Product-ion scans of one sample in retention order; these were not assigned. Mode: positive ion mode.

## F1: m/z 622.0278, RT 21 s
mz,intensity
229.9237,11
243.9441,8
245.9368,9
246.9369,5
248.9097,8
267.9386,11
292.9292,7
299.8976,8
371.9727,10
394.9722,7
417.4047,9
522.4118,6
540.0114,10
622.0325,100

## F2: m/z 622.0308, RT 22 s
mz,intensity
171.0071,9
185.0282,7
201.9826,7
208.9450,9
214.1379,10
229.0372,7
274.9329,8
295.8782,11
351.9571,10
396.9080,8
477.9850,12
508.8503,12
558.0171,13
622.0295,100

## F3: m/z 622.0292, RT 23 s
mz,intensity
205.0218,10
222.9605,10
265.9496,7
269.9312,10
351.9467,8
353.9556,8
387.3908,12
393.9861,14
394.0188,9
413.9910,8
476.7379,8
540.0062,10
540.9960,8
622.0275,100

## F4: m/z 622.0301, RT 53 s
mz,intensity
206.9756,7
224.1659,7
245.9389,9
246.9227,9
254.9187,9
311.9831,9
312.9238,9
333.7982,8
393.9757,10
413.9609,7
413.9922,9
540.0129,20
556.7970,6
622.0311,100

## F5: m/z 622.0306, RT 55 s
mz,intensity
105.0401,7
206.9680,7
225.9907,8
289.9436,16
331.9567,11
336.9536,9
391.8462,7
416.9766,8
477.9933,10
478.9917,9
539.9512,7
540.0092,14
559.0098,8
622.0271,100

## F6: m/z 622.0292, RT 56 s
mz,intensity
129.0252,13
227.9134,13
247.9872,9
269.9308,10
289.9508,12
290.9338,10
352.9295,10
371.9154,10
411.9793,13
448.3969,17
455.9874,18
477.9971,27
562.5074,10
622.0275,100

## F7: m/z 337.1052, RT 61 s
mz,intensity
152.9580,11
174.9765,6
218.8740,9
220.8759,5
228.9005,5
268.9580,9
301.8477,6
309.9211,7
312.3036,4
312.9030,6
317.8909,7
328.3837,6
337.1018,100

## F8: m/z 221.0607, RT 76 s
mz,intensity
164.0812,3
168.0588,5
169.0748,6
178.9711,5
179.0917,3
185.0845,9
186.0902,36
187.0950,5
221.0609,100

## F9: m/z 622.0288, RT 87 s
mz,intensity
182.9739,13
215.9253,14
227.9180,10
244.9265,24
308.9413,13
309.9390,11
310.9346,14
341.8553,17
344.8768,15
411.9785,10
413.9798,14
510.9939,19
540.0068,13
622.0302,100

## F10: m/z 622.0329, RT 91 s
mz,intensity
207.9548,12
214.9310,11
243.9421,11
246.9240,15
270.9957,11
288.9261,10
292.9694,13
354.9349,12
407.9078,13
412.8762,14
451.4660,20
503.0619,18
558.0182,15
622.0322,100

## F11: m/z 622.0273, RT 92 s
mz,intensity
186.0143,9
214.9252,8
227.9666,8
229.9223,8
269.9372,8
288.9374,10
314.9988,8
329.9579,10
416.9423,14
495.1463,9
557.1284,9
559.9835,8
567.9256,11
622.0283,100

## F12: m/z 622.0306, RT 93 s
mz,intensity
125.9837,9
241.9538,10
246.9220,8
247.9240,8
269.9974,12
289.9254,9
393.9615,8
413.9587,18
494.0107,8
539.9804,14
540.0095,14
558.0193,14
602.0220,10
622.0296,100

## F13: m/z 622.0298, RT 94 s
mz,intensity
215.9874,6
225.9294,7
243.9393,6
247.9388,15
265.9445,6
285.9547,6
289.9433,6
316.9554,6
351.9271,7
373.3821,8
413.9571,6
414.9307,7
540.0055,13
622.0258,100

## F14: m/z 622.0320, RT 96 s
mz,intensity
149.9482,8
227.9287,7
254.9260,8
267.9412,9
269.9365,7
311.9481,8
337.0606,10
394.8618,11
476.0086,7
478.9870,9
535.8976,8
539.9909,8
602.0469,10
622.0283,100

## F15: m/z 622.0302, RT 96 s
mz,intensity
177.0665,8
228.9053,8
233.1130,8
246.9226,7
266.8927,6
292.9388,8
300.9955,8
332.9493,8
371.9650,7
477.9996,6
486.3429,7
539.9994,10
619.7860,8
622.0319,100

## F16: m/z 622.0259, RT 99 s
mz,intensity
208.9658,8
212.9138,9
285.9396,9
289.9167,8
317.9142,10
330.7442,9
352.9364,12
381.0259,10
393.9723,9
457.4163,10
462.5012,10
538.5138,12
540.0029,29
622.0287,100

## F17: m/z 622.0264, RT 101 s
mz,intensity
225.9393,13
227.8955,11
245.9237,11
285.9727,12
317.8702,10
370.9639,10
383.8963,10
390.8957,10
408.7518,11
416.9698,9
477.9918,15
563.9438,13
614.2004,11
622.0294,100

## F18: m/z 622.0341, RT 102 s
mz,intensity
79.0556,9
229.9247,12
245.8949,14
267.9525,10
340.9203,10
350.9659,9
354.9393,8
383.7621,8
421.8123,11
465.8584,9
540.0031,15
540.9736,8
558.0236,9
622.0270,100

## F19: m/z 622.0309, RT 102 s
mz,intensity
186.9669,8
204.9752,8
205.9530,9
227.9308,8
228.8222,10
248.9163,7
250.9097,11
337.1116,14
351.9609,16
380.9115,8
468.9185,9
477.9957,16
575.9072,8
622.0261,100

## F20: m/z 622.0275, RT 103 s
mz,intensity
186.0592,7
232.9338,6
249.8961,7
288.9409,7
303.9710,7
369.7205,7
471.8206,6
476.0024,6
477.0089,6
513.7988,7
531.5031,6
540.0023,22
582.9651,11
622.0262,100

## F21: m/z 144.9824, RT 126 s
mz,intensity
84.9604,10
99.0424,13
103.9574,10
105.9561,7
121.9657,61
123.9699,5
131.9604,72
133.0379,16
133.9541,18
144.9845,100

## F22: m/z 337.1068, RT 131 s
mz,intensity
146.0487,13
177.0627,13
268.9054,7
304.9823,9
333.0652,6
333.0916,5
335.2311,8
337.1063,100

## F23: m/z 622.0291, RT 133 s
mz,intensity
172.9037,9
182.9423,11
204.9763,15
238.9625,12
245.0199,12
245.9393,10
286.9519,10
287.9510,11
350.8499,9
365.9902,9
411.9766,13
413.9709,9
415.9327,11
622.0251,100

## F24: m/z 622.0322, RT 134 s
mz,intensity
138.9399,10
206.9700,10
212.9161,10
214.9153,9
246.9784,7
255.9486,9
269.9535,9
294.9984,7
298.8188,11
404.0848,7
455.9901,14
464.4771,11
483.1136,10
622.0270,100

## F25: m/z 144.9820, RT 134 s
mz,intensity
109.1059,8
118.9959,7
121.9662,100
123.9651,13
131.9598,66
144.9801,64

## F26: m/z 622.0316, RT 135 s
mz,intensity
241.9630,15
245.9508,10
285.9326,13
331.9473,11
337.1137,11
344.9926,8
376.8425,14
394.0181,15
449.9319,13
457.9705,10
550.3002,11
550.7990,10
557.9973,9
622.0261,100

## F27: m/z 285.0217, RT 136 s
mz,intensity
108.0445,13
130.0126,5
131.0246,2
156.0108,100
157.0115,6
222.8974,2
285.0227,54

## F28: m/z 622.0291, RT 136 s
mz,intensity
209.9077,11
227.9345,12
233.0592,9
248.9227,12
311.9501,9
350.9571,10
375.2879,12
393.9704,11
435.9921,9
438.0732,11
477.9907,10
514.4513,14
541.0299,9
622.0313,100

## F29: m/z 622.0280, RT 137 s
mz,intensity
147.9744,9
179.0028,12
245.9301,14
247.9346,10
248.9330,9
262.8907,15
267.9443,19
287.9480,9
301.3382,11
413.9813,11
414.0285,9
433.9876,9
514.7893,10
622.0306,100

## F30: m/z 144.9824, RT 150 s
mz,intensity
84.0432,7
98.9502,8
121.9654,100
122.9709,5
131.9617,21
144.9809,54

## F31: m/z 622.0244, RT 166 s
mz,intensity
147.0394,13
245.9230,14
267.9473,7
289.9451,9
349.9659,11
352.9330,8
367.0934,8
427.0829,9
455.9976,7
493.0458,9
540.0085,13
540.0580,12
572.0359,9
622.0312,100

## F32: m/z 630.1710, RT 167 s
mz,intensity
153.0187,25
177.0569,17
196.0334,14
267.0657,13
303.0877,100
304.0917,23
305.0899,15
341.0351,18
359.0435,16
449.1467,12
465.1368,13
476.1205,26
483.1177,13
630.1647,21

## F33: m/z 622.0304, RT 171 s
mz,intensity
187.9609,7
225.9937,5
269.9445,6
287.9566,8
291.0038,6
291.8443,5
396.9861,6
458.7918,6
508.8241,8
558.0096,12
563.3820,5
601.9053,5
618.9493,5
622.0299,100

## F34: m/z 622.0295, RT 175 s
mz,intensity
141.0009,9
225.9249,10
227.9608,10
243.9337,10
292.9254,14
351.9353,10
355.2157,10
393.9457,10
415.9713,10
478.0047,17
484.2585,10
539.9573,10
540.0140,12
622.0266,100

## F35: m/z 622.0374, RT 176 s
mz,intensity
164.9577,10
245.9460,7
247.9046,7
247.9997,8
255.0332,9
289.9449,8
327.9764,9
331.9422,8
459.9827,9
477.9897,7
508.0942,9
540.0050,23
563.7741,8
622.0287,100

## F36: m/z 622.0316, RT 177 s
mz,intensity
206.9850,12
215.9198,11
219.9514,10
225.9135,13
245.9472,11
250.9153,17
294.9413,10
309.9596,10
373.8617,15
419.7615,10
455.9850,11
535.8587,13
540.0132,16
622.0306,100

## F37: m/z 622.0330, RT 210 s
mz,intensity
185.9477,7
222.0058,6
229.9312,6
287.9561,7
352.0385,7
466.9648,6
483.0247,9
523.0772,7
526.4484,7
530.5603,8
561.7870,7
576.6095,6
619.0283,11
622.0276,100

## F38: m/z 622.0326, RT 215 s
mz,intensity
102.0365,10
161.0216,12
212.9134,11
227.9245,11
243.9408,13
257.0715,18
309.9574,13
331.9666,13
376.4393,11
377.7685,12
416.0349,12
455.9840,9
540.0067,15
622.0267,100

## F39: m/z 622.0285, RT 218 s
mz,intensity
171.1137,10
174.9975,8
204.9669,10
225.9294,8
292.0290,10
384.3365,11
413.9780,8
467.1454,8
476.0045,11
539.4716,11
540.0031,17
555.9422,9
557.9875,14
622.0335,100

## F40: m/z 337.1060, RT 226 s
mz,intensity
186.9077,7
194.9442,9
204.1946,10
208.9901,9
228.0770,10
252.0555,8
280.9704,9
286.9530,8
289.0106,8
290.9208,9
311.0342,10
311.2843,7
330.8857,10
337.1079,100

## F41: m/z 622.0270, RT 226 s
mz,intensity
169.9464,8
206.9638,7
245.9328,8
251.8640,7
254.1672,13
288.8394,8
323.9998,8
328.9679,9
353.9681,7
393.9805,7
427.0786,8
541.0071,9
566.0256,10
622.0288,100

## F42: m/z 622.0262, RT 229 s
mz,intensity
165.0416,10
165.9558,12
206.0266,10
225.9206,12
246.9179,13
247.9064,9
316.9330,11
329.8979,11
411.9762,15
446.8206,10
496.8091,10
503.7274,30
559.5043,12
622.0324,100

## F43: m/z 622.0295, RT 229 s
mz,intensity
147.9567,9
207.0694,12
227.9513,14
290.9119,11
291.9525,9
307.0769,12
318.8476,10
377.9253,9
415.3648,8
415.9973,9
440.8967,8
539.9000,10
539.9993,9
622.0306,100

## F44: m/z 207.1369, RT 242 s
mz,intensity
97.1024,13
111.9836,15
148.0070,15
165.9673,17
178.0846,14
181.0505,14
183.9566,15
184.9829,16
187.0470,15
191.0793,16
194.9613,14
199.9408,18
205.1284,23
207.1356,100

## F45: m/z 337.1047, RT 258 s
mz,intensity
187.0023,8
190.1242,8
200.0389,9
205.9932,11
210.9928,8
211.9651,11
256.8980,11
257.0272,8
269.9450,10
305.9315,10
315.9622,12
323.0207,10
329.8835,12
337.1058,100

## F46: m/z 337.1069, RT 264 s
mz,intensity
146.9750,8
210.8669,9
229.0013,8
272.0251,9
275.8882,7
295.8545,8
298.0499,7
305.2096,9
306.0582,16
311.3578,11
321.2092,10
329.3586,9
335.1913,11
337.1056,100

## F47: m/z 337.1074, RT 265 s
mz,intensity
133.0091,4
134.0218,6
137.0576,5
203.0308,10
219.1214,4
238.0084,5
255.8434,6
290.0053,8
294.9106,7
296.1034,11
297.7878,5
300.9865,5
335.2894,5
337.1041,100

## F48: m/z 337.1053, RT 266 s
mz,intensity
123.0811,7
167.0423,6
173.9811,8
192.0477,6
198.9012,8
249.9530,9
258.8963,6
289.8528,7
292.8780,8
298.0501,9
308.0041,7
313.8245,7
333.0399,9
337.1077,100

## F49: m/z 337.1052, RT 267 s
mz,intensity
95.0871,9
170.9276,10
172.9935,9
191.9539,14
201.0614,11
221.0848,9
243.0557,8
254.0968,11
257.0387,11
272.9496,8
290.0527,11
306.9306,8
334.8734,10
337.1076,100

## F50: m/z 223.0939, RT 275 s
mz,intensity
97.9873,14
121.0266,13
141.9499,11
147.0856,16
157.9352,12
159.9395,17
164.9972,14
165.9536,11
169.0827,13
172.9943,14
204.9930,14
217.1179,14
220.0397,15
223.0958,100

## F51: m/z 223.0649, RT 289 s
mz,intensity
125.9870,10
144.9217,5
146.0874,6
190.9973,11
193.0005,7
199.9963,7
200.9810,6
202.9877,5
207.0318,30
208.0441,7
209.0125,21
210.0130,7
217.1613,5
223.0643,100

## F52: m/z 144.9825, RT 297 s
mz,intensity
84.9604,9
121.9670,100
122.1075,7
123.9682,14
126.1007,5
131.9631,59
134.1453,8
144.9810,69

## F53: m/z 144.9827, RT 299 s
mz,intensity
84.9565,5
121.9665,100
122.0196,5
131.9634,26
132.9646,8
133.9594,4
144.9807,87

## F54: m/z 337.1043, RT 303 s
mz,intensity
197.0469,12
212.8192,7
250.8792,9
283.9704,17
285.1406,8
285.9836,11
287.0746,9
295.2060,8
299.9469,9
300.9151,8
303.9770,11
335.0250,14
335.1409,12
337.1082,100

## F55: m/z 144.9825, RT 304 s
mz,intensity
104.8913,5
121.9697,69
123.9619,16
131.9626,49
132.9701,6
144.9805,100

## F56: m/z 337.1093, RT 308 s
mz,intensity
192.8844,11
217.0025,8
227.9988,12
231.8888,8
267.0298,9
290.8951,11
295.9331,9
304.0475,8
309.8958,16
310.9159,10
312.9253,8
314.9178,12
319.1199,8
337.1076,100

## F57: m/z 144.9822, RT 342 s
mz,intensity
84.9719,6
104.0097,7
104.0424,7
121.9654,100
122.0194,5
125.9501,5
131.9617,22
132.0633,6
133.9613,6
144.9846,57

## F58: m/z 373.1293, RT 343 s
mz,intensity
185.0621,6
299.0488,8
299.0863,7
300.0632,8
301.0630,7
313.0767,6
327.0765,6
332.9583,6
343.0846,100
353.9183,7
358.1023,12
359.1120,8
371.2111,6
373.1315,87

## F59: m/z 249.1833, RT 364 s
mz,intensity
85.0277,17
133.9699,12
157.0339,14
182.9625,16
186.9441,12
192.9914,15
212.9626,14
217.0215,15
219.1075,16
221.9098,12
226.1300,17
234.9905,12
241.0322,14
249.1838,100

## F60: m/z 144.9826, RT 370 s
mz,intensity
84.9602,8
103.9613,7
115.9625,8
121.9672,100
123.9646,13
131.9627,53
132.9669,5
144.9856,56

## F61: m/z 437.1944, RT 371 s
mz,intensity
250.8075,5
263.8881,5
271.9598,7
286.0208,6
303.1125,6
304.9791,7
335.8455,6
367.0702,4
370.8386,6
374.8902,7
395.9533,9
399.0094,8
414.5038,6
437.1999,100

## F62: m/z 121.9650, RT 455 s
mz,intensity
107.9394,9
109.5245,12
113.9641,6
121.9654,100

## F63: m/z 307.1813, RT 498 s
mz,intensity
99.0670,4
146.1076,4
147.0547,15
147.1084,4
148.0612,4
161.1324,16
161.1613,5
175.0954,4
203.0327,4
213.1692,4
223.0177,4
264.0202,4
274.9719,7
307.1830,100

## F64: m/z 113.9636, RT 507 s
mz,intensity
81.8748,9
81.9639,16
81.9958,45
82.9935,9
90.9486,21
91.0007,100
91.9938,12
95.0010,24
100.0038,14
100.9426,23
113.9635,22

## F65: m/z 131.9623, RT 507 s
mz,intensity
97.9944,6
107.9454,9
109.9393,6
121.9651,100
131.9615,22

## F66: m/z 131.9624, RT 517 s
mz,intensity
110.0201,7
121.9661,100
122.0283,9
122.9633,4
123.9642,5
131.9631,22

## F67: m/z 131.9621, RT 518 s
mz,intensity
74.9303,9
89.9626,4
103.9491,12
121.9647,100
123.9670,5

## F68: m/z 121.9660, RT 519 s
mz,intensity
80.9306,6
89.0145,8
97.9927,11
98.9482,8
99.9504,10
103.9318,6
103.9533,11
112.0229,8
121.9668,100

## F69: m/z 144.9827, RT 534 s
mz,intensity
121.9665,100
123.9650,11
131.9619,43
133.9613,4
144.9827,76

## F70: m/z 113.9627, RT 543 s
mz,intensity
80.9918,12
90.9482,6
91.0012,100
91.9996,19
101.0029,12
103.0096,12
113.9649,8

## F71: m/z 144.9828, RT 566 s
mz,intensity
121.9667,100
122.9712,3
123.9645,9
131.9614,41
133.9607,5
144.9827,54

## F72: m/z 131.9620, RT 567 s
mz,intensity
91.9475,3
107.9432,4
108.9345,4
117.9197,3
119.9357,4
121.9656,100
123.9630,5
127.9514,4
131.9629,20

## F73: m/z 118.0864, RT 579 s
mz,intensity
94.9494,12
118.0877,100

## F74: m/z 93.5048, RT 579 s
mz,intensity
81.9973,21
86.9752,7
87.0973,8
91.0028,100

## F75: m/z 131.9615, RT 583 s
mz,intensity
98.9861,4
103.8777,4
103.9462,6
104.0096,4
107.9408,5
111.0223,8
121.9661,100
123.9661,8
131.9626,27

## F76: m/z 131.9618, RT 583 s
mz,intensity
88.0050,5
91.0081,8
103.9502,5
117.9389,4
121.9660,100
122.9844,4
131.9624,34

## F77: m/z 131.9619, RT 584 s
mz,intensity
80.9414,6
103.9459,12
105.9602,4
107.9444,5
117.9424,6
121.9670,100
131.9636,47

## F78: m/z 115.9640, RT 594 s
mz,intensity
83.9940,10
87.9892,9
91.9997,100
92.9983,27
100.9970,9
101.0055,11
102.0043,11
105.9445,7
115.9632,6

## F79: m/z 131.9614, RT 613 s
mz,intensity
102.8935,2
117.9452,2
121.9663,100
122.9617,6
123.9660,3
131.9613,33

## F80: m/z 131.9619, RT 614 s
mz,intensity
98.9429,3
102.8892,3
103.9484,2
107.9620,4
111.0199,5
117.9449,7
118.0396,7
121.9655,100
123.9636,8
131.9619,45

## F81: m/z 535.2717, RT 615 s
mz,intensity
358.0083,4
404.2009,6
405.2085,7
419.2208,5
420.2336,7
433.2382,15
434.2447,4
447.2213,8
448.2209,7
478.2360,4
492.2244,4
505.2450,4
507.2804,15
535.2705,100

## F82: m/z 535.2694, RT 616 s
mz,intensity
282.2851,9
390.1734,7
405.2019,7
419.2301,9
421.2354,6
433.1979,6
433.2455,8
435.2583,9
435.2974,7
447.2155,12
448.2179,17
506.9410,7
507.2722,26
535.2681,100

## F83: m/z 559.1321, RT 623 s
mz,intensity
178.8457,3
227.0287,2
255.2195,3
306.9980,2
353.2825,3
371.1007,6
372.1077,4
418.9980,2
434.8456,2
520.9914,2
546.8353,4
549.5003,2
557.2686,3
559.1326,100

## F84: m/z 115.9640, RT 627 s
mz,intensity
74.9368,30
82.9946,26
83.9936,21
87.9918,21
91.9996,100
101.0062,26
102.0008,13
104.0093,50
115.9643,33

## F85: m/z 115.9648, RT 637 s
mz,intensity
82.9929,18
87.9909,17
91.9996,100
92.9988,61
95.0028,40
97.9452,19
101.0040,27
103.0123,15
115.9623,28

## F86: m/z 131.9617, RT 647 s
mz,intensity
86.0962,4
88.0060,4
89.9416,4
90.9319,4
98.9504,4
107.9394,3
121.9661,100
123.9691,3
131.9617,39

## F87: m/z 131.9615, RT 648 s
mz,intensity
103.9553,3
121.9661,100
122.9710,4
123.9620,12
131.9615,49

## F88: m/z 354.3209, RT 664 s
mz,intensity
75.0261,9
77.0054,21
80.0199,8
89.0385,8
117.0734,15
286.0925,11
290.3324,11
295.2788,20
305.9939,9
313.3020,17
314.2928,21
331.3021,92
333.3028,9
354.3195,100

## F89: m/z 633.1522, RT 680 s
mz,intensity
122.0367,7
224.0581,5
225.0742,6
263.1692,6
299.0543,8
336.8662,6
355.0807,7
355.9834,6
357.1025,6
371.1046,9
373.1034,7
500.9455,6
524.4875,6
633.1501,100

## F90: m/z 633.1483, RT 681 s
mz,intensity
126.0369,11
229.0439,7
254.1074,8
369.8290,6
387.7608,8
400.0990,9
495.0121,10
499.7319,6
572.9860,7
575.2527,8
589.0666,11
593.6838,7
631.3194,10
633.1550,100

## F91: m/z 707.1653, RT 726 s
mz,intensity
190.9961,3
204.9900,3
225.0603,3
285.0051,3
295.8065,3
343.1827,4
373.0992,5
408.9070,4
446.1322,3
464.7101,3
570.7451,3
604.4077,3
705.4736,3
707.1671,100

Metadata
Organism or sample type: Citrus sinensis
Acquired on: maXis 4G
Material: leaf
Strain: Valencia orange
Extract: ethanol
Study: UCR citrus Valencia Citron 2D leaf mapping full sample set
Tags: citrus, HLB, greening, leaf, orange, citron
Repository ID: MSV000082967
